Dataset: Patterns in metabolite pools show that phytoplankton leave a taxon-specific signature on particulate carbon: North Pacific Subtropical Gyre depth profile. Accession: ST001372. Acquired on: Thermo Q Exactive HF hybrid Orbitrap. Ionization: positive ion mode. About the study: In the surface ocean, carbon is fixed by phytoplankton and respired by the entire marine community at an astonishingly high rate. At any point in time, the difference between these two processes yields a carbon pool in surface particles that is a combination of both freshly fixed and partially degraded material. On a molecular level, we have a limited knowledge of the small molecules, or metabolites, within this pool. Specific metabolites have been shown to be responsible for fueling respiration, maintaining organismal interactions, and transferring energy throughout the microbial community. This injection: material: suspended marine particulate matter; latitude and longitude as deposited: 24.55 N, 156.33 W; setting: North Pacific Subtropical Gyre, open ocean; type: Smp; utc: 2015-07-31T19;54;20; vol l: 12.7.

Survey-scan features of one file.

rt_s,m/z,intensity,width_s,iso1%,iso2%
550,127.039,1.1e6,2,-,-
553,295.191,1.2e6,3,17,1
572,111.021,1.1e6,2,-,-
572,419.243,6.8e5,3,26,4
576,127.039,9.3e5,2,-,-
591,110.020,1.6e7,2,-,-
591,111.021,6.7e6,2,-,-
591,102.034,5.4e6,402,-,-
591,182.985,2.7e6,2,4,31
591,112.018,2.6e6,2,-,-
591,131.534,2.6e6,2,-,-
591,122.547,2.2e6,382,-,-
591,109.522,2.1e6,2,-,-
591,110.522,1.3e6,2,-,-
591,171.993,1.3e6,2,-,-
591,156.991,1.2e6,2,-,-
591,169.977,1.2e6,2,-,-
591,123.041,1.1e6,2,3,13
591,132.531,1.1e6,2,-,-
591,94.046,1.0e6,2,-,-
591,139.988,1.0e6,2,-,-
591,109.023,1.0e6,2,-,-
591,158.961,9.3e5,2,-,-
591,151.035,7.4e5,2,11,10
591,172.957,7.4e5,2,-,-
591,213.983,7.0e5,285,-,-
591,111.522,5.7e5,2,-,-
593,154.990,9.7e6,2,4,16
593,111.021,2.2e6,2,-,-
593,199.988,1.8e6,2,4,-
593,169.977,1.7e6,2,4,-
593,196.017,1.6e6,2,5,14
593,139.988,1.5e6,2,-,-
593,171.993,1.2e6,2,-,-
593,164.067,9.7e5,2,6,14
593,112.018,8.9e5,2,-,-
593,131.534,8.5e5,2,-,-
593,153.994,8.3e5,2,-,-
593,181.015,7.3e5,2,-,-
593,137.988,6.3e5,2,-,-
593,152.995,6.0e5,2,-,-
593,158.986,5.8e5,2,-,-
593,141.984,5.2e5,2,-,-
593,158.962,5.1e5,2,-,-
602,433.259,7.6e5,3,27,4
612,325.238,5.3e5,3,20,-
615,127.039,9.7e5,2,-,-
615,433.259,8.7e5,3,26,4
628,242.284,1.6e6,23,17,2
629,127.039,5.7e5,2,-,-
629,235.169,8.0e5,3,15,-
639,149.024,8.9e5,6,7,-
640,349.163,6.0e5,7,21,-
640,279.159,9.0e5,4,15,-
656,313.144,1.1e6,4,19,2
656,149.024,9.3e5,4,8,-
668,242.284,1.1e7,4,17,1
694,127.039,5.2e5,2,-,-
702,270.279,3.1e6,3,18,2
760,118.065,4.4e6,29,9,-
786,338.342,9.2e5,3,23,2
851,435.411,1.3e6,3,40,7
866,537.536,7.7e5,5,38,7
888,565.568,6.7e5,6,39,8
